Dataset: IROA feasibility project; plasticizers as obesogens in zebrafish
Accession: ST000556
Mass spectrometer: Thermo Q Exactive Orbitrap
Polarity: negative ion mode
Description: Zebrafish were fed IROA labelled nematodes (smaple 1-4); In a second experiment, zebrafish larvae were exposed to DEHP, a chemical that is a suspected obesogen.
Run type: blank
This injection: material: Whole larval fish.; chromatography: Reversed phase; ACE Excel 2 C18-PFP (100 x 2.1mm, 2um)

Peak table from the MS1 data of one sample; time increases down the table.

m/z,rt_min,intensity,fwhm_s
137.987,16.77,2.0e4,147
416.894,16.78,1.9e4,73
429.303,16.79,3.4e4,8
489.183,16.80,2.8e4,174
92.928,16.83,4.5e4,24
925.383,16.83,2.9e4,74
142.982,16.83,1.9e4,190
136.863,16.84,7.6e4,34
114.990,16.86,4.4e4,332
178.842,16.86,1.9e4,37
87.008,16.86,1.9e4,27
82.971,16.86,1.8e4,80
89.024,16.86,2.7e4,68
238.931,16.87,1.1e5,95
510.880,16.87,3.3e4,30
170.944,16.87,6.0e4,64
100.961,16.88,1.1e5,126
92.007,16.88,6.1e4,20
794.547,16.88,2.4e4,37
374.907,16.88,5.9e4,80
452.921,16.89,6.3e4,84
384.937,16.89,8.9e4,102
316.947,16.90,1.7e5,254
149.994,16.90,1.3e5,121
141.067,16.90,7.2e4,80
308.917,16.90,3.3e4,61
162.982,16.91,8.1e4,162
197.963,16.91,6.9e4,27
104.954,16.91,1.4e5,256
112.979,16.91,3.3e4,3
228.902,16.92,3.0e4,27
176.843,16.92,1.8e4,29
168.989,16.92,1.8e4,37
240.928,16.93,4.0e4,66
83.036,16.93,2.6e4,52
208.014,16.94,2.6e4,41
96.960,16.94,1.8e4,31
94.980,16.94,1.8e4,114
288.859,16.94,1.7e4,17
562.896,16.94,1.7e4,68
172.941,16.94,2.1e4,27
113.989,16.95,1.1e5,334
127.015,16.95,2.5e4,21
112.954,16.95,2.0e4,33
588.895,16.95,2.0e4,30
121.944,16.95,5.2e4,32
926.385,16.95,2.0e4,42
432.864,16.95,2.0e4,28
296.890,16.96,4.3e4,31
230.900,16.96,1.9e4,27
366.874,16.96,1.7e4,23
298.886,16.97,3.1e4,24
927.376,16.97,2.1e4,38
119.947,16.97,1.5e5,179
92.928,16.97,6.1e4,10
442.892,16.97,4.2e4,41
94.924,16.97,4.1e4,26
154.037,16.98,2.3e4,26
112.979,16.98,3.3e4,3
144.992,16.99,2.7e4,93
364.878,16.99,2.6e4,20
376.903,16.99,2.1e4,31
578.868,16.99,1.9e4,27
173.926,16.99,2.0e4,6
141.923,17.00,2.7e4,21
84.990,17.00,2.3e4,30
520.909,17.01,3.8e4,39
538.126,17.01,2.7e4,4
500.854,17.01,1.9e4,21
188.057,17.02,1.8e5,2
186.078,17.02,1.5e5,4
88.006,17.02,1.5e5,1
185.058,17.02,1.3e5,3
123.044,17.02,9.0e4,4
148.063,17.02,7.7e4,3
126.031,17.02,7.4e4,2
151.026,17.02,7.1e4,2
175.051,17.02,6.0e4,3
179.057,17.02,5.2e4,3
202.073,17.02,4.8e4,2
213.090,17.02,4.7e4,1
164.058,17.02,3.4e4,1
97.028,17.02,3.0e4,1
226.085,17.02,2.4e4,2
200.081,17.02,2.3e4,2
212.081,17.02,2.3e4,3
125.031,17.02,2.1e4,5
190.037,17.02,2.0e4,1
250.085,17.02,2.0e4,3
171.056,17.02,1.7e5,4
163.063,17.02,1.6e5,2
135.068,17.02,9.7e4,3
151.063,17.02,5.7e4,1
198.067,17.02,5.1e4,3
123.007,17.02,5.0e4,3
215.068,17.02,5.0e4,1
201.066,17.02,3.0e4,1
204.053,17.02,2.9e4,1
138.031,17.03,1.5e5,4
98.036,17.03,1.1e5,3
82.040,17.03,1.1e5,4
175.062,17.03,1.1e5,3
200.057,17.03,9.5e4,3
162.043,17.03,9.0e4,2
198.078,17.03,9.0e4,4
185.071,17.03,8.1e4,3
223.074,17.03,7.1e4,3
173.035,17.03,6.7e4,2
163.026,17.03,5.9e4,2
152.046,17.03,4.9e4,2
109.015,17.03,4.9e4,1
208.050,17.03,4.6e4,1
173.083,17.03,4.4e4,1
137.023,17.03,3.9e4,2
100.999,17.03,3.8e4,1
136.028,17.03,3.7e4,2
163.039,17.03,3.7e4,2
212.069,17.03,3.0e4,2
112.028,17.03,2.4e4,1
203.058,17.03,2.3e4,1
192.053,17.03,2.2e4,2
148.051,17.03,1.9e5,3
135.044,17.03,1.9e5,4
140.013,17.03,1.9e5,1
102.022,17.03,1.9e5,3
171.031,17.03,1.8e5,2
146.023,17.03,1.8e5,3
96.032,17.03,1.8e5,1
194.047,17.03,1.7e5,1
80.025,17.03,1.6e5,3
156.056,17.03,1.5e5,1
186.042,17.03,1.4e5,3
156.021,17.03,1.4e5,1
135.020,17.03,1.4e5,1
94.041,17.03,1.4e5,5
120.032,17.03,1.3e5,3
97.040,17.03,1.3e5,3
171.043,17.03,1.3e5,2
183.067,17.03,1.2e5,1
160.052,17.03,1.2e5,1
179.036,17.03,1.2e5,1
136.015,17.03,1.2e5,3
183.031,17.03,1.2e5,1
96.009,17.03,1.2e5,2
195.042,17.03,1.2e5,3
184.026,17.03,1.2e5,1
160.027,17.03,1.1e5,2
185.047,17.03,1.1e5,1
153.020,17.03,1.1e5,1
115.018,17.03,1.1e5,5
159.043,17.03,1.1e5,2
138.010,17.03,1.0e5,1
169.027,17.03,1.0e5,2
181.027,17.03,9.9e4,1
193.039,17.03,9.6e4,1
169.015,17.03,9.6e4,1
192.032,17.03,9.5e4,1
207.042,17.03,9.5e4,2
153.033,17.03,9.4e4,1
198.042,17.03,9.0e4,2
206.047,17.03,8.9e4,1
208.063,17.03,8.9e4,2
167.024,17.03,8.5e4,1
148.015,17.03,8.3e4,2
101.014,17.03,7.7e4,1
177.042,17.03,7.6e4,2
168.056,17.03,7.6e4,1
164.046,17.03,7.6e4,3
195.055,17.03,7.4e4,3
112.007,17.03,7.0e4,1
162.055,17.03,7.0e4,4
187.062,17.03,6.9e4,2
181.040,17.03,6.9e4,3
84.022,17.03,6.8e4,3
152.013,17.03,6.7e4,1
210.066,17.03,6.5e4,4
197.047,17.03,6.5e4,1
194.035,17.03,6.4e4,1
76.006,17.03,6.4e4,4
174.055,17.03,6.0e4,3
148.027,17.03,5.9e4,3
193.027,17.03,5.9e4,1
162.031,17.03,5.7e4,2
185.034,17.03,5.7e4,2
193.051,17.03,5.2e4,1
179.024,17.03,5.1e4,1
178.028,17.03,5.0e4,1
113.035,17.03,5.0e4,3
96.020,17.03,5.0e4,2
160.015,17.03,5.0e4,1
166.028,17.03,4.9e4,1
175.026,17.03,4.8e4,2
174.031,17.03,4.8e4,1
212.058,17.03,4.8e4,1
210.078,17.03,4.7e4,2
208.038,17.03,4.5e4,1
197.071,17.03,4.5e4,4
79.006,17.03,4.4e4,2
196.038,17.03,4.3e4,1
210.042,17.03,4.3e4,1
199.063,17.03,4.3e4,1
222.053,17.03,4.0e4,2
207.055,17.03,4.0e4,1
199.037,17.03,3.8e4,2
219.043,17.03,3.6e4,1
180.019,17.03,3.6e4,1
209.069,17.03,3.5e4,1
171.019,17.03,3.5e4,1
227.069,17.03,3.4e4,1
198.054,17.03,3.2e4,2
186.066,17.03,3.1e4,2
195.031,17.03,3.0e4,1
221.046,17.03,3.0e4,2
233.058,17.03,2.9e4,2
209.047,17.03,2.9e4,1
176.046,17.03,2.8e4,2
111.033,17.03,2.8e4,1
211.062,17.03,2.7e4,1
211.038,17.03,2.7e4,1
139.017,17.03,2.6e4,2
187.026,17.03,2.6e4,2
201.042,17.03,2.4e4,1
162.067,17.03,2.3e4,2
235.074,17.03,2.2e4,4
81.009,17.03,2.2e4,1
171.067,17.03,1.6e5,4
173.059,17.03,7.1e4,2
186.054,17.03,3.8e4,2
199.050,17.03,1.9e4,2
125.035,17.04,1.2e5,6
166.041,17.04,9.2e4,1
221.058,17.04,6.5e4,1
139.030,17.04,6.1e4,1
180.044,17.04,5.6e4,1
184.039,17.04,5.6e4,1
195.068,17.04,4.4e4,1
152.939,17.04,3.8e4,2
175.038,17.04,3.3e4,1
220.063,17.04,3.3e4,2
234.053,17.04,2.3e4,1
187.038,17.04,2.3e4,2
189.042,17.04,4.6e4,3
98.024,17.04,3.6e4,2
151.039,17.04,2.3e4,4
84.008,17.04,5.4e4,14
222.066,17.04,2.2e4,3
96.032,17.05,1.7e5,3
98.012,17.05,6.2e4,3
138.010,17.06,3.0e4,1
107.941,17.06,1.9e4,2
85.004,17.06,1.2e5,8
81.045,17.06,4.6e4,9
148.070,17.07,2.3e4,4
80.974,17.08,2.7e4,10
112.015,17.09,3.3e4,6
128.047,17.09,2.2e4,2
87.019,17.10,6.7e4,6
91.003,17.14,3.3e4,2
114.007,17.14,1.7e4,3
115.051,17.16,3.3e4,9
